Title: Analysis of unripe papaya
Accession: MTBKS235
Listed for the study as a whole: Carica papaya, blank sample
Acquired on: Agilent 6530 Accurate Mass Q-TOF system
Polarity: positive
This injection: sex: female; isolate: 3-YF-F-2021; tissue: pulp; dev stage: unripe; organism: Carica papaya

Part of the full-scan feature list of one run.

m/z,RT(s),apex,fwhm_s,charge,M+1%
184.069,133,2.4e3,6,-,-
122.537,133,2.0e3,5,-,-
97.968,133,2.0e3,8,-,-
233.047,134,1.7e3,1,-,-
158.003,134,1.4e3,7,-,-
193.067,134,2.0e3,3,-,-
161.048,134,1.9e3,1,-,-
168.053,134,1.7e3,8,-,-
149.952,134,1.5e3,8,-,-
84.960,134,1.3e3,7,-,-
233.979,134,1.6e3,2,-,-
143.032,135,2.0e3,5,-,-
217.123,135,3.0e3,4,-,-
136.060,135,1.9e3,5,-,-
300.128,135,1.5e3,2,-,-
128.039,135,1.4e3,2,-,-
139.050,135,3.4e3,5,-,-
234.129,135,2.9e3,4,-,-
148.092,135,2.7e3,5,-,-
231.131,135,2.6e3,5,-,-
517.120,135,2.1e3,5,-,-
290.128,135,1.6e3,2,-,-
155.019,135,1.4e3,1,-,-
240.071,136,3.7e3,3,-,-
131.003,136,2.7e3,1,-,-
113.963,136,2.6e3,19,-,-
160.029,136,2.5e3,2,-,-
324.128,136,2.1e3,4,-,-
435.029,136,2.0e3,8,-,-
186.075,136,2.0e3,1,-,-
502.112,136,1.6e3,3,-,-
205.111,136,1.5e3,3,-,-
340.125,136,1.4e3,2,-,-
481.067,136,1.3e3,4,-,-
172.095,136,3.6e3,4,-,-
388.109,136,3.4e3,4,-,-
232.117,136,2.8e3,7,-,-
233.113,136,2.4e3,4,-,-
408.192,136,2.0e3,3,-,-
203.128,136,1.4e3,2,-,-
